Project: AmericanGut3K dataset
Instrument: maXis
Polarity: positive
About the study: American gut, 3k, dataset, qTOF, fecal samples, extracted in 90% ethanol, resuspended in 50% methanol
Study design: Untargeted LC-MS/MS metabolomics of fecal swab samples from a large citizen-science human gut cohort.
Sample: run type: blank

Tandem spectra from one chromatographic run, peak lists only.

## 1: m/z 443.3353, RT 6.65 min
443.3307: 100
426.3165: 6
423.9055: 12
399.2308: 9
388.2242: 10
385.1836: 7
354.3169: 11
283.0546: 10
171.0019: 11

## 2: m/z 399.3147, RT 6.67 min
394.2633: 44
387.0225: 88
380.3106: 47
363.1834: 63
359.1297: 47
357.0776: 100
356.9945: 74
341.1903: 58
339.0647: 56
332.8452: 44
312.2299: 53
306.1743: 63
300.1609: 53
229.0100: 60
148.9385: 44
107.9659: 67

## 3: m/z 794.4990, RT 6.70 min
794.5061: 100
747.5003: 19
690.4475: 7
620.0324: 7
537.2302: 10
534.8196: 14
499.3771: 13
464.0855: 7
462.9793: 10
313.2441: 10
278.8336: 8
244.1266: 10
221.1162: 9
198.9711: 8
182.0323: 14
174.0240: 14
168.0672: 10
87.0447: 43

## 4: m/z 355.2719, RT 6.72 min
353.1776: 24
351.3108: 15
350.3220: 14
349.3095: 17
338.3454: 12
332.3133: 22
331.2997: 100
321.2327: 12
313.3015: 33
269.1454: 15
219.1144: 15
217.0910: 20
199.0535: 16
149.0985: 13
137.1314: 15
130.0804: 17
127.0917: 14
117.0739: 17

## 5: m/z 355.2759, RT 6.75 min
353.2778: 26
353.1821: 24
332.3083: 37
331.3014: 100
281.1868: 17
251.1026: 18
238.8194: 18
230.1276: 18
169.0864: 21
121.0704: 24
113.0759: 22
107.0482: 18
99.0674: 20
85.0460: 17
84.0428: 25
83.0837: 22
77.0057: 19
75.0258: 18

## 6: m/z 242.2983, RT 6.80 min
127.1480: 21
99.1170: 25
85.1011: 100

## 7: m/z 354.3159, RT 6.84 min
354.3192: 94
339.2671: 34
335.3039: 56
333.2988: 26
332.3045: 49
331.3048: 100
317.0970: 23
295.3216: 30
280.9012: 27
185.1388: 27
153.1593: 41
145.0856: 46
143.0835: 47
101.0427: 33
90.9772: 36
83.0874: 43
75.0235: 46

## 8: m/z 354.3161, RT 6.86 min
332.3094: 78
331.3035: 100
315.1874: 21
313.2895: 23
305.1514: 25
281.1358: 25
189.1665: 26
167.1288: 20
165.0989: 21
148.0850: 28
147.0831: 21
113.0775: 25
111.1194: 26
93.0179: 30
75.0276: 33

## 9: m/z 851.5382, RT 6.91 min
851.5352: 100
848.5845: 33
848.4745: 8
847.5800: 34
808.0200: 12
805.5233: 39
803.4667: 7
689.4330: 8
669.1290: 7
532.2801: 11
409.3356: 9
346.9456: 8
332.7967: 9
233.1690: 6
178.1429: 9
145.0859: 11
140.0656: 8
97.0642: 8

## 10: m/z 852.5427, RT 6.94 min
852.5415: 100
848.5786: 9
805.5320: 26
787.5332: 15
747.4822: 14
745.7607: 8
732.4981: 8
570.3486: 11
527.1592: 9
509.5132: 7
460.8660: 9
457.9789: 15
360.2867: 9
339.7879: 9
314.0728: 10
257.1827: 9
247.1491: 8
222.2161: 12

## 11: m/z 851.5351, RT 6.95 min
851.5357: 100
848.5845: 10
847.5909: 11
808.9999: 5
808.0080: 5
807.5383: 5
805.5595: 5
702.4382: 5
679.4428: 5
567.9830: 6
545.3682: 4
445.0418: 4
328.0745: 5
299.1437: 5
268.9292: 5
185.0787: 5
109.0246: 7
87.0447: 5

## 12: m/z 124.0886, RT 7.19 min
124.0869: 100
124.0365: 13

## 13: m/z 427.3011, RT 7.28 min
427.3048: 100
425.3025: 5
425.2080: 7
407.3026: 5
324.3232: 8
306.2421: 6
258.1309: 10
185.8871: 10
184.8891: 10
165.0887: 9
162.9100: 8

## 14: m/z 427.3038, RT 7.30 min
427.3009: 100
276.9836: 8
272.8745: 7
264.9981: 7
181.1176: 9
131.9767: 8
130.0518: 8

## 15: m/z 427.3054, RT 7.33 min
427.3059: 100
425.3624: 4
425.3232: 5
425.2488: 3
425.2010: 5
424.4904: 4
409.3831: 6
391.3446: 5
389.3380: 7
385.8888: 4
384.7210: 8
382.2936: 5
356.3028: 4
285.8073: 8
190.0433: 4
162.9113: 5
161.9620: 5

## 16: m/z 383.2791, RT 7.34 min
383.2754: 100
381.2156: 6
367.2687: 5
347.2993: 12
342.8938: 7
337.3202: 7
297.0741: 6
274.2713: 5
183.0289: 9
177.1696: 8
177.0343: 6
169.1214: 8
162.1003: 8
128.1023: 10

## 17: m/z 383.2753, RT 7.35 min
383.2737: 100
381.3268: 29
376.1769: 6
365.2984: 10
365.2520: 5
209.1084: 6
201.1594: 8
172.9412: 5
168.1339: 7
157.0324: 6
152.0565: 6
140.9650: 7
85.1026: 6

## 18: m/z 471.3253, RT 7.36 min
467.8326: 49
400.1003: 87
358.1885: 56
322.8123: 46
321.7945: 79
275.9208: 69
87.0435: 100

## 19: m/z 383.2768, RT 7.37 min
383.2730: 100
381.3356: 16
381.1963: 12
367.3429: 5
337.2185: 7
255.2118: 9
249.9673: 5
158.0155: 6
137.1317: 8
80.9480: 5

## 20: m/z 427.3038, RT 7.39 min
427.2981: 100
384.7427: 7
192.1538: 7

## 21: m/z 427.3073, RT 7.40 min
427.3049: 100
401.0431: 5
399.3014: 10
382.1654: 14
357.1513: 6
336.3195: 8
184.1294: 7
182.0619: 9
140.0680: 14

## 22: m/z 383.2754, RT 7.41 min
383.2740: 100
381.3252: 21
381.2619: 6
381.0500: 8
363.3129: 8
323.1834: 6
177.0543: 7
170.1431: 6
157.0284: 9
128.1072: 7
80.9449: 6

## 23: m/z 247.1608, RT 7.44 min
189.1079: 6
148.0866: 11
148.0534: 6
125.0923: 7
124.0840: 100

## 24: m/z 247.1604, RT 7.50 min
204.1248: 10
203.9118: 6
189.1122: 9
184.1737: 5
165.1152: 5
148.0773: 5
124.0878: 100
107.0584: 8
80.9509: 6

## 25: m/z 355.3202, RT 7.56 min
355.3172: 34
339.2289: 7
332.3048: 18
331.3015: 100
314.2885: 10
313.2950: 26
257.2316: 11
187.1583: 9
149.0590: 10
147.0865: 11
131.0921: 7
118.0753: 9
117.0728: 9
115.0592: 19
113.0786: 15
83.0830: 20
81.0203: 10
77.0069: 10

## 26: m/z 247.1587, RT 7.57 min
206.1345: 15
201.0911: 9
189.1220: 6
166.0428: 5
165.1179: 15
162.9078: 7
156.0454: 9
131.0414: 9
124.0852: 100

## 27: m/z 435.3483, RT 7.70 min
433.2917: 9
415.1779: 7
391.8268: 5
368.7040: 5
283.1224: 6
279.2328: 11
267.1698: 7
236.0966: 7
235.9932: 7
199.1714: 8
197.0017: 8
195.9876: 7
171.0628: 6
117.0887: 6
116.9909: 8
100.9892: 5
98.9828: 100

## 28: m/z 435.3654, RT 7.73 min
389.2911: 8
267.1737: 7
231.8747: 10
197.0080: 8
192.0279: 5
149.0947: 8
116.9929: 8
98.9845: 100

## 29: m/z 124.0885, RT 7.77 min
124.0872: 100
112.0372: 5

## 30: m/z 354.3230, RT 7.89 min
354.3203: 40
338.3557: 7
332.3080: 27
331.3011: 100
313.2915: 34
311.2349: 6
239.2225: 7
164.1252: 7
149.9805: 6
136.0797: 6
135.0856: 6
131.0865: 17
118.0764: 6
111.1129: 7
97.1022: 13
79.0217: 6
77.0056: 10
75.0266: 7

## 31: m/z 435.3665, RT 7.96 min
433.2974: 19
419.3221: 6
417.9533: 7
412.4760: 6
303.1305: 10
298.1075: 6
267.1660: 7
213.0053: 6
203.0844: 6
197.0115: 7
178.9959: 8
116.9901: 10
98.9852: 100
85.0992: 8

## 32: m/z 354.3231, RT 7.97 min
354.3202: 57
349.2966: 7
338.3513: 7
333.2996: 7
332.3098: 12
331.3018: 100
313.2916: 39
264.2642: 6
185.1614: 8
163.1132: 7
147.0815: 16
131.0857: 6
117.0725: 9
103.0588: 6
100.1182: 9
97.1021: 7
95.0180: 13
75.0271: 13

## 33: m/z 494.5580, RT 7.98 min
494.5628: 100
492.5861: 10
492.5376: 10
491.3112: 5
381.1594: 5
289.1595: 8
271.1208: 8
98.9837: 15

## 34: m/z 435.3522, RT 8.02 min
417.1247: 5
303.8073: 7
283.0886: 5
264.8433: 5
179.0085: 10
164.9842: 9
149.0218: 9
98.9852: 100
80.9479: 6

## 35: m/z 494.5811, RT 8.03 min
492.1382: 47
480.9485: 100
466.0638: 62
437.3636: 66
435.3730: 92
391.1825: 43
381.1492: 47
352.9983: 53
315.2282: 51
311.2943: 77
302.3626: 47
284.8147: 96
271.1794: 45
267.1743: 55
242.2789: 47
87.0484: 55
85.0994: 51
80.9472: 79

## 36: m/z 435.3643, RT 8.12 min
433.3003: 5
433.2494: 4
399.0636: 4
327.7820: 6
319.2623: 5
316.9380: 4
281.1130: 5
253.1540: 5
232.9835: 5
229.0000: 5
214.9897: 5
200.9858: 5
198.9877: 4
197.0177: 5
182.9968: 3
164.9839: 10
133.0219: 4
98.9837: 100

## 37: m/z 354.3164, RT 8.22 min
349.3091: 11
332.3037: 37
331.3012: 100
315.2995: 6
313.2931: 43
295.2701: 6
149.1033: 10
147.0851: 15
145.0983: 7
135.0826: 16
131.0905: 18
121.0946: 7
117.0720: 9
107.0546: 9
100.9484: 8
95.0156: 11
93.0372: 8
79.0279: 12

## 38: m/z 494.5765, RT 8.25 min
492.5787: 91
491.3183: 77
479.2082: 51
475.1321: 51
435.3795: 94
435.3276: 80
352.0916: 60
277.2191: 46
228.1329: 71
147.1206: 57
117.0522: 80
107.9718: 100
98.9858: 71
83.0856: 83

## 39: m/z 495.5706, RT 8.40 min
493.5488: 39
493.2389: 26
479.2232: 35
477.8113: 24
457.3400: 35
437.1969: 44
436.3711: 29
435.3604: 70
391.7335: 41
365.1680: 64
274.1850: 38
255.2322: 32
163.1125: 27
137.1340: 53
98.9826: 100
86.8789: 29

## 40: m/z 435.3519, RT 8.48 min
433.3107: 4
385.2108: 3
268.1783: 3
267.1725: 5
249.0747: 3
247.1480: 3
247.0088: 5
214.1054: 3
209.1142: 3
194.9921: 4
180.9783: 5
178.9980: 5
169.1890: 3
146.9099: 3
116.9944: 14
100.9887: 3
99.9894: 3
98.9839: 100

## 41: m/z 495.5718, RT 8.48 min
495.5759: 100
493.5452: 11
493.2207: 11
478.0059: 17
475.2560: 11
474.2004: 11
466.4456: 11
457.2794: 15
436.3562: 12
324.1606: 12
284.8105: 13
267.1725: 25
242.2857: 16
142.0772: 14
117.0887: 12
116.9930: 18
98.9815: 19
87.0437: 29

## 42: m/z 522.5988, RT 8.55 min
522.6006: 100
520.5374: 4
520.3848: 5
519.3047: 5
507.4117: 6
484.2407: 4
479.5140: 4
477.2511: 4
465.2463: 4
389.1387: 4
381.1960: 6
346.9732: 5
297.0785: 6
289.8233: 5
283.2663: 4
240.0966: 4
190.9004: 16
165.1637: 5

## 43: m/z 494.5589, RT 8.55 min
494.5654: 100
492.5566: 18
491.3054: 6
476.2924: 4
435.2953: 4
435.2335: 7
392.0335: 4
391.0922: 5
363.1629: 3
337.1916: 5
284.8199: 4
284.2676: 5
281.0271: 5
270.3188: 6
165.0830: 5
115.0543: 7
98.9836: 41
85.1086: 4

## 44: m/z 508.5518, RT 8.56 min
506.3335: 56
505.2454: 26
441.7340: 36
409.1004: 40
397.4249: 30
349.1109: 27
340.3485: 29
325.1431: 35
313.3186: 30
263.0912: 26
256.2670: 100
254.2481: 78
205.0449: 30
194.1969: 26
192.0274: 38
176.1283: 25
156.8529: 49
87.0450: 48

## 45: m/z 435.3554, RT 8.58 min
433.3032: 11
267.1707: 4
229.0046: 5
213.0077: 3
198.9915: 2
116.9957: 10
98.9839: 100
81.9959: 3

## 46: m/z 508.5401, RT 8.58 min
506.5689: 43
506.3184: 22
505.3392: 30
474.4283: 18
362.3123: 28
349.3657: 29
328.1787: 15
285.9740: 32
285.2964: 20
284.2854: 31
280.7185: 38
270.7876: 17
256.2655: 100
228.2359: 32
180.0882: 26
175.1319: 20
146.1138: 52
79.0565: 19

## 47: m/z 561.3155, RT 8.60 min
559.5225: 24
559.3816: 100
558.4459: 6
513.2831: 7
457.2906: 12
353.1039: 13
311.2936: 12
310.3119: 15
284.8141: 8
282.2745: 16
282.1797: 9
281.3036: 10
187.0730: 10
181.0819: 8
177.1648: 8
175.1321: 7
124.0788: 12
87.0417: 21

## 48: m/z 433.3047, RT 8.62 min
433.2988: 27
431.2627: 6
298.2110: 4
283.0760: 4
277.1816: 4
267.1674: 6
229.9955: 4
229.0035: 9
217.0024: 4
214.9876: 5
213.0065: 5
201.0042: 4
197.0133: 6
194.9967: 5
177.1283: 5
165.0882: 4
116.9933: 7
98.9844: 100

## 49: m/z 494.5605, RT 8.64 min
494.5656: 100
492.5534: 4
492.4837: 3
492.4367: 4
485.9012: 4
455.6626: 4
437.2123: 4
435.2692: 4
420.0609: 5
387.2465: 4
242.2857: 3
240.2656: 4
240.1939: 3
166.0855: 5
162.9072: 5
155.0093: 3
100.9825: 6
98.9850: 11

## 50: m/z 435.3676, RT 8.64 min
433.2208: 5
276.1881: 7
267.1916: 7
267.1718: 5
233.9991: 5
230.0027: 5
228.9984: 6
213.0138: 6
212.9938: 5
197.0124: 8
194.9968: 5
180.9810: 5
178.9982: 8
151.0725: 6
147.0739: 4
138.9464: 6
98.9841: 100
85.1009: 5

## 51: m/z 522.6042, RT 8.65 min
522.5983: 100
520.5844: 13
495.8423: 5
479.3190: 5
477.4671: 8
461.2957: 6
355.2482: 6
353.2756: 6
326.0218: 8
323.1824: 5
270.3142: 5
242.2841: 7
223.0795: 10
190.9017: 27
186.1192: 10
166.9271: 10
155.0715: 6
149.0444: 8

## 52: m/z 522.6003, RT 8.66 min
522.6006: 100
520.5828: 8
517.9729: 7
495.8234: 6
488.3410: 5
477.8392: 7
403.1919: 7
389.2463: 7
381.2794: 6
299.0522: 6
293.8023: 6
268.1627: 6
249.1600: 10
217.1407: 10
193.9119: 7
190.8971: 25
156.0940: 8
85.1009: 15

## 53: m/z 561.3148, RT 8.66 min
561.3228: 74
559.6011: 6
559.5231: 22
559.3781: 100
559.1324: 7
458.2853: 8
457.2658: 7
428.1545: 6
325.2451: 6
310.3050: 12
282.2824: 28
281.3036: 10
254.0689: 6
190.9059: 6
177.1165: 8
124.0773: 9
89.0654: 12
87.0414: 6

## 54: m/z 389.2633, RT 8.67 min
389.2580: 10
387.1968: 100
387.1501: 11
331.0755: 7
300.0671: 7
284.1575: 9
283.1492: 9
246.0493: 6
163.1468: 7
149.0460: 7

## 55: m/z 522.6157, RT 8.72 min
520.3320: 69
494.8243: 24
486.9651: 24
481.4088: 33
369.9003: 24
365.8300: 37
323.2043: 23
287.7043: 36
267.1147: 21
235.1610: 31
208.9128: 35
206.9172: 28
190.9006: 100
171.0607: 34
152.0664: 34
149.1197: 24
140.0657: 24
98.9790: 26

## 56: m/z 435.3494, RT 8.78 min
433.3039: 17
396.1929: 3
268.1750: 5
268.0968: 3
267.0891: 5
263.0375: 3
247.0102: 6
229.9992: 3
229.0030: 8
218.0079: 3
213.0094: 10
210.9897: 4
197.0155: 5
137.1361: 4
135.1216: 4
116.9964: 5
98.9839: 100
87.0455: 4

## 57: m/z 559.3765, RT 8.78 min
559.3790: 100
557.4410: 15
536.3271: 17
521.4498: 17
515.3159: 14
457.2744: 19
411.2815: 23
393.9662: 17
358.9864: 17
311.2993: 20
282.2748: 13
281.2933: 16
265.1894: 27
239.8666: 26
239.2323: 14
124.0868: 20
90.9757: 15
87.0443: 66

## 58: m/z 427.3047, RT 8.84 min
427.3035: 100
424.4808: 12
311.0102: 8
281.0972: 7
253.0734: 9
219.1613: 8
209.1316: 7
201.1243: 8
191.0714: 7
184.8906: 6
167.0535: 7
165.0917: 7
164.0826: 11
157.1031: 6
149.1331: 8
135.0991: 8
123.0405: 7
95.0831: 8

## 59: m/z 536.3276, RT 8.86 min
533.3784: 11
533.3337: 10
479.2963: 12
478.3283: 11
478.2873: 30
477.2949: 56
475.2986: 10
423.2415: 11
422.2427: 11
421.2328: 27
366.8413: 10
365.1734: 11
309.1010: 19
299.3060: 14
285.0265: 10
283.2890: 17
282.2787: 100
253.0384: 22

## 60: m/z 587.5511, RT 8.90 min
587.5518: 100
586.0410: 8
585.9343: 5
584.7288: 5
584.3974: 5
558.0321: 9
557.9930: 6
549.2413: 4
526.2750: 5
484.6717: 6
457.3342: 5
434.8934: 5
331.3039: 5
298.3113: 5
245.9324: 7
231.9099: 6
190.9031: 6
117.0949: 8
